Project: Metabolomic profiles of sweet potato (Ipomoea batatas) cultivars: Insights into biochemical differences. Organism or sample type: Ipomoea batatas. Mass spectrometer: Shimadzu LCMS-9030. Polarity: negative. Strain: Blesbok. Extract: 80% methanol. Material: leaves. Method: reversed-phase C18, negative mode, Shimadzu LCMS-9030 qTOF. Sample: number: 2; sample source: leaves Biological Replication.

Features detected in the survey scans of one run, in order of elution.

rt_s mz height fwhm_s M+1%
394 779.303 1.1e3 5 -
394 630.304 1.9e3 8 35
394 775.354 2.9e3 6 -
394 528.291 2.0e3 6 -
395 559.919 1.8e3 2 -
395 776.181 9.1e2 5 -
395 297.243 2.4e3 4 -
395 724.527 1.9e3 1 -
395 648.262 1.7e3 8 -
395 297.244 2.9e3 6 30
395 679.383 1.4e3 5 -
395 560.643 1.3e3 1 -
396 535.313 2.1e3 5 -
396 723.510 1.0e3 4 -
396 776.358 1.0e3 5 -
396 519.257 3.2e3 8 -
396 723.566 1.4e3 5 -
396 539.255 9.4e2 10 -
396 631.244 3.2e3 6 51
396 560.195 2.7e3 4 41
396 560.125 1.1e3 10 -
397 559.726 1.4e3 5 -
397 643.265 9.8e2 3 -
397 559.559 2.3e3 9 -
397 560.226 2.0e3 3 -
397 627.301 1.9e3 6 -
397 611.239 9.6e2 5 -
397 559.526 2.5e3 4 -
397 559.917 1.2e3 2 -
397 527.255 1.0e3 8 -
397 608.228 8.9e2 9 -
397 616.237 8.9e2 5 -
398 559.441 2.8e3 3 -
398 560.037 1.9e3 4 -
398 560.588 1.7e3 3 -
398 560.613 1.4e3 4 -
398 562.952 8.3e2 6 -
398 560.167 1.9e3 4 69
398 561.404 1.2e3 6 -
398 596.231 1.3e3 9 39
398 559.840 2.3e3 6 -
398 560.694 1.1e3 3 -
399 561.036 2.4e3 5 -
399 249.150 1.3e3 6 -
399 112.985 8.9e2 24 -
399 540.237 8.7e2 8 -
399 559.970 1.2e3 6 -
399 561.172 1.0e3 3 -
399 559.644 1.5e3 2 -
400 549.427 2.3e3 2 -
400 724.550 9.9e2 2 -
400 559.258 1.2e3 3 -
400 560.180 2.1e3 1 -
400 560.110 1.7e3 2 -
400 807.324 8.8e2 2 -
401 723.528 1.6e3 2 56
401 723.566 1.2e3 4 -
401 561.223 9.7e2 3 -
401 559.743 1.5e3 6 -
401 560.213 1.1e3 2 -
401 551.433 9.5e2 1 -
401 559.708 1.9e3 4 84
401 559.658 1.3e3 2 -
401 325.218 1.0e3 5 -
401 807.528 9.3e2 2 -
402 777.301 8.3e2 5 -
402 293.212 2.2e3 4 27
402 560.573 1.3e3 2 -
402 334.240 8.4e2 2 -
402 577.413 3.2e3 1 -
403 559.457 2.9e3 2 -
403 559.428 8.8e2 4 -
403 578.096 1.4e3 1 -
404 635.230 2.4e3 15 30
404 503.243 2.3e3 9 42
404 654.379 9.8e2 6 -
404 689.353 1.5e3 6 -
404 576.332 2.0e3 5 -
404 577.937 1.1e3 3 -
404 544.267 1.4e3 5 -
404 580.200 1.0e3 5 -
404 531.309 9.2e2 7 -
405 785.329 2.6e3 6 48
405 597.289 1.2e3 4 -
405 630.229 8.5e2 5 -
405 578.934 3.3e3 11 -
405 580.007 3.1e3 1 31
405 577.972 3.0e3 8 -
405 578.790 2.6e3 12 -
405 578.851 2.5e3 9 -
405 771.313 1.3e3 5 55
405 594.443 1.0e3 1 -
405 200.859 1.0e3 8 -
405 577.865 3.2e3 3 71
405 579.417 3.1e3 13 -
405 693.200 2.6e3 9 37
405 629.228 1.7e3 5 -
405 662.262 1.7e3 11 -
405 298.157 9.9e2 9 -
405 579.092 3.2e3 6 57
405 578.505 2.9e3 8 -
405 577.627 2.6e3 9 -
405 578.534 2.4e3 9 -
405 578.672 1.6e3 3 -
405 579.886 1.5e3 3 -
405 580.475 1.2e3 9 95
406 579.021 3.1e3 11 -
406 578.702 2.4e3 11 -
406 578.733 2.6e3 9 -
406 594.390 1.2e3 3 -
406 578.904 3.2e3 11 -
406 578.875 3.2e3 7 -
406 577.745 2.9e3 8 -
406 578.620 2.2e3 7 -
406 579.185 2.2e3 7 -
406 578.647 2.1e3 9 39
406 579.475 1.7e3 12 -
406 580.063 1.5e3 9 -
406 577.686 3.1e3 7 105
406 578.478 2.2e3 7 -
406 594.423 1.7e3 2 38
406 580.583 9.1e2 7 -
407 134.894 2.6e3 8 -
407 578.990 2.5e3 13 -
407 579.543 1.9e3 11 -
407 579.510 1.8e3 9 -
407 694.202 1.4e3 7 -
407 580.959 1.3e3 1 -
407 578.563 2.6e3 8 -
407 577.708 2.1e3 8 -
407 579.942 1.8e3 9 -
407 579.917 3.0e3 5 -
407 580.812 8.3e2 8 -
407 581.061 1.1e3 7 -
407 579.771 1.1e3 10 -
407 579.054 2.9e3 11 -
407 577.918 2.5e3 10 -
408 578.590 2.2e3 8 -
408 719.195 1.0e3 5 -
408 695.202 8.4e2 9 -
408 577.656 3.1e3 9 -
408 579.836 2.0e3 4 -
408 580.853 1.2e3 2 -
408 136.891 1.1e3 11 -
408 579.706 9.9e2 10 -
408 577.865 3.3e3 5 -
408 578.961 3.2e3 10 -
408 578.822 2.8e3 12 -
408 578.762 2.4e3 8 -
408 579.576 1.7e3 7 -
408 593.532 9.2e2 2 -
408 594.401 2.1e3 5 -
408 593.443 1.9e3 6 -
408 697.229 1.6e3 15 -
408 580.894 1.1e3 8 -
409 579.126 3.1e3 12 -
409 580.928 1.3e3 9 -
409 579.443 2.6e3 10 -
409 580.031 1.7e3 7 -
409 680.198 9.4e2 10 -
409 579.392 2.8e3 13 60
409 579.804 1.5e3 3 106
409 580.969 1.4e3 2 -
409 681.192 1.1e3 10 -
409 580.548 1.3e3 8 -
409 717.188 2.6e3 14 58
409 580.167 1.3e3 2 -
410 731.204 2.4e3 14 50
410 579.359 1.6e3 9 -
410 577.611 1.6e3 4 -
410 562.479 1.3e3 2 -
410 613.301 1.2e3 5 -
410 580.512 1.1e3 12 -
410 637.227 1.0e3 14 -
410 781.233 1.0e3 16 -
410 579.973 1.9e3 9 -
410 565.270 1.8e3 7 -
410 747.183 8.7e2 3 -
410 579.622 8.6e2 7 -
410 593.530 8.6e2 1 -
410 515.324 2.3e3 5 -
410 615.249 1.2e3 5 -
410 647.263 3.3e3 18 -
410 577.937 2.4e3 3 -
410 594.438 1.3e3 4 -
410 604.236 1.0e3 7 -
410 579.740 8.6e2 3 -
411 579.213 1.7e3 9 -
411 348.255 1.3e3 6 -
411 582.280 1.1e3 2 -
411 562.460 1.0e3 2 -
411 578.004 2.8e3 2 -
411 577.848 1.7e3 4 -
411 408.276 1.1e3 5 -
411 579.874 2.0e3 3 -
411 577.551 2.3e3 5 -
411 747.190 8.4e2 1 -
412 579.909 1.6e3 2 -
412 733.201 8.9e2 5 -
412 309.174 3.1e3 11 20
412 478.285 1.4e3 8 -
412 577.512 1.3e3 3 -
412 574.257 9.7e2 3 -
412 691.352 9.2e2 4 -
412 506.316 8.9e2 3 -
412 653.377 2.3e3 6 35
412 544.266 2.0e3 6 -
412 786.332 1.3e3 6 37
412 578.551 1.2e3 4 -
413 767.369 8.3e2 3 -
413 714.249 1.1e3 16 -
413 299.259 1.7e3 8 -
413 593.392 1.1e3 6 -
413 580.130 8.6e2 2 -
413 564.456 1.2e3 1 -
413 664.385 8.3e2 16 -
414 577.007 1.3e3 2 -
414 576.204 2.9e3 6 -
414 577.625 1.7e3 3 -
414 555.272 1.0e3 13 -
414 659.238 9.4e2 4 -
414 578.185 2.5e3 2 -
414 578.621 1.1e3 2 -
414 597.289 9.2e2 6 -
414 577.890 2.3e3 3 -
414 575.192 1.4e3 7 -
414 811.345 9.8e2 4 -
414 995.613 8.3e2 5 -
415 574.189 2.3e3 7 -
415 715.368 9.3e2 5 -
415 580.138 8.2e2 3 -
415 578.513 1.4e3 3 -
415 578.235 1.0e3 4 -
415 569.274 1.0e3 8 -
416 637.265 1.8e3 8 40
416 648.274 1.2e3 3 -
416 577.530 2.9e3 2 -
416 554.274 2.5e3 11 -
416 578.095 2.5e3 5 -
416 577.972 1.5e3 3 -
416 865.395 1.1e3 10 -
416 650.278 2.3e3 8 -
416 565.470 1.2e3 2 -
416 578.552 1.0e3 1 -
417 573.292 1.1e3 8 -
417 279.233 1.0e3 12 -
417 577.919 2.5e3 2 -
417 578.061 2.2e3 1 -
417 578.209 2.0e3 2 -
417 577.531 1.9e3 2 -
417 522.275 1.6e3 8 -
417 561.481 1.3e3 5 -
417 561.464 1.7e3 5 -
417 577.735 1.7e3 2 -
418 474.412 9.4e2 5 -
418 474.379 1.1e3 3 -
418 577.721 1.8e3 2 -
418 578.377 1.5e3 4 -
418 621.239 1.3e3 5 -
418 433.235 8.8e2 3 -
419 577.902 1.6e3 2 -
419 578.557 1.4e3 2 -
419 577.567 9.4e2 2 -
419 620.195 8.9e2 7 -
419 662.265 1.3e3 8 -
419 604.236 1.2e3 6 -
419 553.301 1.0e3 3 -
419 593.408 1.5e3 4 -
419 577.506 1.3e3 1 -
419 648.272 1.1e3 1 -
419 578.123 2.3e3 2 -
419 279.164 1.6e3 9 -
419 578.873 1.6e3 2 70
419 515.702 1.1e3 11 -
420 577.541 1.5e3 2 -
420 576.196 9.9e2 2 -
420 593.424 3.2e3 2 -
420 577.861 1.4e3 2 -
420 578.134 1.2e3 2 -
420 605.233 1.1e3 11 -
420 572.297 1.0e3 5 -
420 579.543 1.0e3 2 -
420 577.559 9.5e2 3 -
420 885.370 8.3e2 4 -
420 578.029 1.5e3 1 -
420 578.048 1.4e3 2 -
420 577.588 8.7e2 3 -
420 577.822 1.6e3 1 -
421 384.276 1.5e3 6 34
421 506.261 1.8e3 8 -
421 295.228 2.1e3 6 26
421 864.392 2.0e3 13 -
422 577.200 1.3e3 2 -
422 515.200 1.5e3 13 -
422 593.423 2.6e3 1 -
422 579.198 8.4e2 2 -
422 531.147 8.8e2 8 -
422 578.128 9.0e2 1 -
423 578.150 1.3e3 2 -
423 593.442 9.4e2 3 -
423 593.393 1.2e3 2 -
423 849.373 9.6e2 11 -
423 499.209 1.7e3 10 -
424 431.362 9.5e2 1 -
424 555.307 1.0e3 9 -
424 566.338 3.2e3 9 -
424 564.471 1.4e3 2 -
424 564.488 1.1e3 2 -
424 768.523 8.4e2 9 -
424 766.527 2.2e3 7 -
425 632.319 3.0e3 9 -
425 519.274 1.3e3 8 -
425 616.303 1.7e3 8 31
425 651.281 1.1e3 8 -
425 762.530 1.8e3 7 -
425 531.318 1.3e3 6 -
426 556.301 1.2e3 9 -
426 443.342 1.0e3 2 -
426 511.209 1.4e3 10 -
426 633.323 1.1e3 9 -
426 564.455 1.0e3 5 -
426 564.472 2.5e3 1 -
427 764.529 2.5e3 7 -
427 419.221 1.4e3 10 -
427 700.307 8.1e2 9 -
427 701.356 2.2e3 10 56
427 478.294 8.5e2 5 -
428 313.168 1.3e3 16 -
429 621.237 2.6e3 6 -
429 538.333 1.4e3 6 -
429 540.332 1.5e3 7 36
429 622.241 1.2e3 5 -
430 513.322 8.7e2 6 -
430 375.186 1.9e3 6 36
431 312.172 3.2e3 15 -
431 275.169 1.1e3 8 -
432 595.901 9.0e2 1 -
432 596.154 1.5e3 6 -
432 581.439 9.0e2 1 -
432 869.375 1.4e3 12 -
432 580.844 1.2e3 2 -
432 595.997 1.3e3 2 -
432 597.070 1.0e3 5 -
433 595.798 1.2e3 2 -
433 596.775 1.1e3 2 -
433 596.744 1.0e3 6 -
433 719.203 9.9e2 6 -
433 579.704 9.1e2 2 -
433 595.557 2.4e3 2 -
433 596.538 1.7e3 3 71
433 271.228 1.5e3 6 -
433 596.117 1.2e3 1 87
433 580.808 8.8e2 2 -
433 716.260 8.2e2 9 -
433 596.040 1.2e3 1 -
433 581.073 8.6e2 2 130
433 596.551 8.2e2 2 -
433 596.976 8.7e2 3 -
433 695.216 2.6e3 5 46
433 653.250 1.3e3 7 -
433 595.743 1.1e3 3 -
433 596.919 1.1e3 7 -
434 595.586 1.5e3 4 -
434 579.621 1.3e3 3 -
434 596.834 1.1e3 6 -
434 583.288 9.4e2 11 -
434 579.788 9.6e2 2 -
434 595.967 1.9e3 2 110
434 579.547 1.5e3 6 -
434 579.078 1.1e3 3 -
434 595.651 8.6e2 4 -
434 596.574 1.4e3 1 -
434 637.242 1.3e3 7 -
434 580.129 1.2e3 2 -
434 749.221 9.4e2 3 -
434 733.218 9.4e2 5 -
435 580.446 1.8e3 6 43
435 735.209 1.4e3 6 -
435 595.899 1.1e3 2 155
435 596.626 1.0e3 4 -
435 596.867 1.0e3 6 -
435 596.018 1.3e3 2 -
435 595.541 1.1e3 2 -
435 595.595 1.0e3 3 -
435 595.138 2.3e3 5 -
435 580.418 1.8e3 2 -
435 596.583 1.3e3 3 -
435 595.558 1.7e3 2 -
435 595.523 1.0e3 7 -
435 579.867 9.5e2 1 -
436 715.257 2.2e3 10 -
436 595.685 1.2e3 3 38
436 596.131 1.5e3 1 57
436 596.950 1.2e3 4 -
436 596.077 1.2e3 1 -
436 721.243 1.0e3 1 -
436 580.166 1.2e3 1 -
436 805.206 2.5e3 2 69
436 595.950 1.5e3 2 -
436 595.576 1.2e3 3 -
